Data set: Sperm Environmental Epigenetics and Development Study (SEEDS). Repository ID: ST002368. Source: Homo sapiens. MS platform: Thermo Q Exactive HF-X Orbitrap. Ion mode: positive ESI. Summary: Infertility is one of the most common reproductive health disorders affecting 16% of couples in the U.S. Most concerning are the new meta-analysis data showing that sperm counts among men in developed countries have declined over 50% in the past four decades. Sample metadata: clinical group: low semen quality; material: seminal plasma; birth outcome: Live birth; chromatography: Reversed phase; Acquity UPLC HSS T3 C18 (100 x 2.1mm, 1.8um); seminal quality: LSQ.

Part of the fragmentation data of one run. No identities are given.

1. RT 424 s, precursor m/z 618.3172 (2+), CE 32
|| mass/charge || intensity ||
|| 245.077 || 100 ||
|| 358.161 || 55 ||
|| 217.082 || 50 ||
|| 86.097 || 39 ||
|| 129.102 || 29 ||
|| 136.076 || 24 ||
|| 666.321 || 24 ||
|| 471.246 || 19 ||
|| 765.390 || 17 ||
|| 226.120 || 15 ||
|| 181.061 || 13 ||
|| 243.146 || 12 ||
|| 389.209 || 11 ||
|| 503.254 || 10 ||
|| 147.077 || 10 ||
|| 199.181 || 8 ||
|| 209.092 || 8 ||
|| 199.072 || 8 ||
|| 227.175 || 8 ||
|| 878.480 || 7 ||
|| 130.050 || 7 ||
|| 185.165 || 6 ||
|| 208.108 || 6 ||
|| 246.080 || 6 ||
|| 102.055 || 6 ||
|| 359.165 || 6 ||
|| 649.293 || 6 ||
|| 235.145 || 6 ||
|| 570.314 || 6 ||
|| 667.323 || 6 ||
|| 278.113 || 6 ||
|| 330.166 || 5 ||
|| 261.119 || 5 ||
|| 406.209 || 5 ||
|| 766.388 || 5 ||
|| 244.091 || 5 ||

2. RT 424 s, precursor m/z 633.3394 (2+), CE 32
|| mass/charge || intensity ||
|| 633.340 || 100 ||
|| 185.165 || 13 ||
|| 129.102 || 9 ||
|| 101.071 || 8 ||
|| 925.454 || 7 ||
|| 110.072 || 6 ||
|| 1053.516 || 6 ||
|| 213.160 || 4 ||
|| 583.806 || 4 ||
|| 527.264 || 4 ||
|| 130.050 || 3 ||
|| 147.113 || 3 ||
|| 1036.503 || 3 ||
|| 130.085 || 3 ||
|| 694.339 || 3 ||
|| 908.415 || 3 ||
|| 926.460 || 3 ||
|| 906.492 || 2 ||
|| 261.156 || 2 ||
|| 1054.518 || 2 ||
|| 695.370 || 2 ||
|| 518.749 || 2 ||
|| 518.256 || 2 ||
|| 102.055 || 2 ||
|| 566.300 || 2 ||
|| 624.829 || 2 ||
|| 438.238 || 2 ||
|| 907.441 || 2 ||
|| 129.067 || 2 ||
|| 722.338 || 2 ||
|| 977.525 || 2 ||
|| 226.120 || 2 ||
|| 1119.577 || 2 ||
|| 527.767 || 2 ||
|| 624.327 || 2 ||
|| 131.118 || 2 ||

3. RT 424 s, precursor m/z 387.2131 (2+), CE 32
|| mass/charge || intensity ||
|| 387.214 || 100 ||
|| 378.208 || 92 ||
|| 286.152 || 52 ||
|| 369.202 || 47 ||
|| 423.209 || 41 ||
|| 378.711 || 28 ||
|| 110.071 || 22 ||
|| 315.197 || 18 ||
|| 156.076 || 16 ||
|| 369.704 || 14 ||
|| 268.142 || 12 ||
|| 212.111 || 12 ||
|| 297.186 || 11 ||
|| 333.206 || 8 ||
|| 154.061 || 8 ||
|| 84.045 || 7 ||
|| 406.182 || 6 ||
|| 424.235 || 6 ||
|| 209.094 || 6 ||
|| 185.097 || 5 ||
|| 302.809 || 5 ||
|| 240.148 || 5 ||
|| 112.088 || 5 ||
|| 70.066 || 5 ||
|| 181.100 || 4 ||
|| 360.198 || 4 ||
|| 81.070 || 4 ||
|| 217.116 || 4 ||
|| 201.126 || 4 ||
|| 470.262 || 4 ||
|| 287.148 || 4 ||
|| 72.462 || 4 ||

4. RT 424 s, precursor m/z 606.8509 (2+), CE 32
|| mass/charge || intensity ||
|| 606.851 || 100 ||
|| 86.096 || 35 ||
|| 129.102 || 26 ||
|| 110.071 || 25 ||
|| 436.309 || 23 ||
|| 84.081 || 21 ||
|| 463.293 || 17 ||
|| 147.113 || 15 ||
|| 84.045 || 14 ||
|| 588.350 || 12 ||
|| 130.087 || 12 ||
|| 136.076 || 9 ||
|| 436.806 || 9 ||
|| 597.858 || 6 ||
|| 386.253 || 6 ||
|| 603.065 || 6 ||
|| 101.071 || 6 ||
|| 462.300 || 6 ||
|| 493.820 || 5 ||
|| 260.197 || 5 ||
|| 598.345 || 5 ||
|| 602.819 || 4 ||
|| 241.129 || 4 ||
|| 953.501 || 4 ||
|| 102.055 || 4 ||
|| 519.799 || 4 ||
|| 463.764 || 3 ||
|| 201.124 || 3 ||
|| 292.717 || 3 ||
|| 691.818 || 3 ||
|| 840.427 || 3 ||
|| 612.423 || 3 ||
|| 703.343 || 3 ||
|| 275.183 || 3 ||
|| 744.323 || 3 ||
|| 494.326 || 3 ||

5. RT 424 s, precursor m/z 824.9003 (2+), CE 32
|| mass/charge || intensity ||
|| 824.893 || 100 ||
|| 216.098 || 71 ||
|| 734.368 || 64 ||
|| 827.438 || 59 ||
|| 293.113 || 55 ||
|| 182.081 || 44 ||
|| 734.856 || 42 ||
|| 822.368 || 38 ||
|| 669.844 || 35 ||
|| 714.353 || 35 ||
|| 136.076 || 32 ||
|| 244.093 || 31 ||
|| 1210.631 || 26 ||
|| 247.108 || 25 ||
|| 1139.585 || 25 ||
|| 181.061 || 24 ||
|| 799.444 || 24 ||
|| 200.103 || 24 ||
|| 670.345 || 21 ||
|| 828.438 || 21 ||
|| 816.393 || 20 ||
|| 421.171 || 19 ||
|| 1433.674 || 19 ||
|| 311.125 || 19 ||
|| 165.055 || 18 ||
|| 1338.671 || 16 ||
|| 1091.554 || 16 ||
|| 129.066 || 15 ||
|| 1211.609 || 14 ||
|| 439.181 || 14 ||
|| 823.369 || 14 ||
|| 258.108 || 13 ||
|| 183.077 || 13 ||
|| 725.854 || 13 ||
|| 313.153 || 13 ||
|| 1182.633 || 12 ||

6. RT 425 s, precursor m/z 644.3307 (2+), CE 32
|| mass/charge || intensity ||
|| 644.330 || 100 ||
|| 580.284 || 30 ||
|| 593.762 || 23 ||
|| 201.124 || 15 ||
|| 580.782 || 12 ||
|| 110.072 || 12 ||
|| 571.770 || 11 ||
|| 572.254 || 10 ||
|| 130.050 || 10 ||
|| 129.102 || 8 ||
|| 147.077 || 8 ||
|| 635.821 || 7 ||
|| 101.071 || 5 ||
|| 809.439 || 4 ||
|| 635.328 || 4 ||
|| 245.078 || 3 ||
|| 809.099 || 3 ||
|| 636.300 || 3 ||
|| 584.757 || 3 ||
|| 563.244 || 3 ||
|| 136.076 || 3 ||
|| 460.283 || 3 ||
|| 594.269 || 3 ||
|| 462.295 || 3 ||
|| 635.086 || 3 ||
|| 776.079 || 3 ||
|| 229.119 || 3 ||
|| 781.759 || 3 ||
|| 776.415 || 3 ||
|| 593.284 || 3 ||
|| 523.258 || 3 ||
|| 1137.584 || 3 ||
|| 565.289 || 2 ||
|| 809.777 || 2 ||
|| 694.325 || 2 ||
|| 141.102 || 2 ||

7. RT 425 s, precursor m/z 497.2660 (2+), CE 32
|| mass/charge || intensity ||
|| 86.096 || 100 ||
|| 74.060 || 98 ||
|| 629.811 || 82 ||
|| 136.075 || 72 ||
|| 119.081 || 70 ||
|| 72.081 || 63 ||
|| 84.045 || 54 ||
|| 685.324 || 35 ||
|| 470.554 || 34 ||
|| 245.076 || 34 ||
|| 129.102 || 31 ||
|| 630.300 || 28 ||
|| 101.070 || 28 ||
|| 230.113 || 28 ||
|| 195.077 || 26 ||
|| 689.296 || 23 ||
|| 147.077 || 22 ||
|| 130.050 || 21 ||
|| 490.905 || 17 ||
|| 693.825 || 17 ||
|| 84.081 || 16 ||
|| 226.119 || 16 ||
|| 685.832 || 16 ||
|| 788.368 || 15 ||
|| 243.139 || 14 ||
|| 358.160 || 12 ||
|| 470.887 || 12 ||
|| 723.338 || 12 ||
|| 389.205 || 11 ||
|| 102.055 || 11 ||
|| 217.081 || 11 ||
|| 507.779 || 11 ||
|| 456.893 || 11 ||
|| 667.321 || 11 ||
|| 181.062 || 11 ||
|| 722.325 || 11 ||

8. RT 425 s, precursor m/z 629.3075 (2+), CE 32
|| mass/charge || intensity ||
|| 629.309 || 100 ||
|| 245.077 || 34 ||
|| 217.082 || 24 ||
|| 787.372 || 13 ||
|| 358.161 || 12 ||
|| 900.457 || 11 ||
|| 688.303 || 9 ||
|| 181.061 || 8 ||
|| 620.795 || 6 ||
|| 130.050 || 6 ||
|| 147.077 || 5 ||
|| 507.275 || 5 ||
|| 199.072 || 5 ||
|| 901.461 || 4 ||
|| 102.055 || 4 ||
|| 788.380 || 3 ||
|| 471.247 || 3 ||
|| 1013.540 || 3 ||
|| 529.274 || 3 ||
|| 129.102 || 3 ||
|| 621.294 || 3 ||
|| 642.337 || 3 ||
|| 199.181 || 3 ||
|| 997.501 || 3 ||
|| 571.798 || 3 ||
|| 527.259 || 3 ||
|| 110.072 || 3 ||
|| 88.039 || 2 ||
|| 525.243 || 2 ||
|| 416.189 || 2 ||
|| 772.398 || 2 ||
|| 507.775 || 2 ||
|| 640.345 || 2 ||
|| 689.308 || 2 ||
|| 283.101 || 2 ||
|| 770.343 || 2 ||

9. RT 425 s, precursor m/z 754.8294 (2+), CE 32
|| mass/charge || intensity ||
|| 223.108 || 100 ||
|| 251.103 || 62 ||
|| 958.026 || 48 ||
|| 1007.559 || 30 ||
|| 958.525 || 30 ||
|| 350.171 || 27 ||
|| 136.076 || 27 ||
|| 837.444 || 26 ||
|| 901.490 || 25 ||
|| 732.846 || 21 ||
|| 129.102 || 20 ||
|| 1008.063 || 19 ||
|| 746.345 || 18 ||
|| 901.981 || 17 ||
|| 837.951 || 15 ||
|| 690.822 || 14 ||
|| 733.336 || 11 ||
|| 110.072 || 11 ||
|| 892.973 || 11 ||
|| 367.125 || 10 ||
|| 691.321 || 10 ||
|| 732.352 || 10 ||
|| 185.165 || 10 ||
|| 682.314 || 9 ||
|| 746.831 || 9 ||
|| 1102.601 || 9 ||
|| 231.097 || 8 ||
|| 178.086 || 8 ||
|| 892.486 || 8 ||
|| 226.120 || 7 ||
|| 786.912 || 7 ||
|| 252.102 || 7 ||
|| 224.110 || 7 ||
|| 360.140 || 7 ||
|| 672.031 || 7 ||
|| 745.854 || 7 ||

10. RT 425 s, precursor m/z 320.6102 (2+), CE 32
|| mass/charge || intensity ||
|| 320.610 || 100 ||
|| 86.096 || 59 ||
|| 298.598 || 26 ||
|| 84.045 || 18 ||
|| 354.059 || 16 ||
|| 311.605 || 16 ||
|| 290.043 || 15 ||
|| 308.053 || 13 ||
|| 336.050 || 12 ||
|| 483.104 || 11 ||
|| 102.055 || 8 ||
|| 299.098 || 8 ||
|| 132.103 || 5 ||
|| 312.107 || 5 ||
|| 243.080 || 4 ||
|| 219.050 || 4 ||
|| 289.596 || 3 ||
|| 269.048 || 3 ||
|| 87.100 || 3 ||
|| 484.106 || 3 ||
|| 527.120 || 3 ||
|| 465.102 || 3 ||
|| 225.018 || 2 ||

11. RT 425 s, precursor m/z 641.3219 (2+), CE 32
|| mass/charge || intensity ||
|| 110.072 || 100 ||
|| 136.076 || 40 ||
|| 577.274 || 31 ||
|| 632.293 || 30 ||
|| 237.126 || 26 ||
|| 630.800 || 24 ||
|| 129.102 || 24 ||
|| 632.809 || 20 ||
|| 576.778 || 16 ||
|| 101.071 || 16 ||
|| 583.282 || 16 ||
|| 568.758 || 14 ||
|| 147.076 || 14 ||
|| 631.304 || 13 ||
|| 766.040 || 12 ||
|| 209.141 || 11 ||
|| 574.782 || 10 ||
|| 618.299 || 10 ||
|| 130.051 || 10 ||
|| 577.779 || 10 ||
|| 575.027 || 9 ||
|| 574.533 || 9 ||
|| 637.808 || 9 ||
|| 182.082 || 9 ||
|| 633.305 || 9 ||
|| 720.354 || 9 ||
|| 462.299 || 8 ||
|| 129.067 || 8 ||
|| 765.707 || 8 ||
|| 201.125 || 8 ||
|| 165.055 || 8 ||
|| 597.196 || 8 ||
|| 569.256 || 7 ||
|| 619.294 || 7 ||
|| 631.800 || 7 ||
|| 402.174 || 7 ||

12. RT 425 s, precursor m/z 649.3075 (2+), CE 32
|| mass/charge || intensity ||
|| 649.300 || 100 ||
|| 129.102 || 37 ||
|| 110.072 || 37 ||
|| 201.124 || 27 ||
|| 136.076 || 26 ||
|| 156.077 || 16 ||
|| 372.189 || 13 ||
|| 632.268 || 12 ||
|| 631.273 || 12 ||
|| 226.121 || 12 ||
|| 147.076 || 11 ||
|| 130.049 || 10 ||
|| 101.071 || 9 ||
|| 462.298 || 8 ||
|| 208.109 || 8 ||
|| 503.228 || 8 ||
|| 642.700 || 7 ||
|| 622.265 || 7 ||
|| 129.068 || 7 ||
|| 640.292 || 7 ||
|| 209.093 || 7 ||
|| 460.286 || 6 ||
|| 858.495 || 6 ||
|| 627.293 || 5 ||
|| 486.221 || 5 ||
|| 202.126 || 5 ||
|| 613.758 || 5 ||
|| 614.255 || 5 ||
|| 278.114 || 5 ||
|| 631.768 || 5 ||
|| 191.082 || 5 ||
|| 141.103 || 5 ||
|| 613.257 || 5 ||
|| 185.165 || 4 ||
|| 233.092 || 4 ||
|| 102.055 || 4 ||
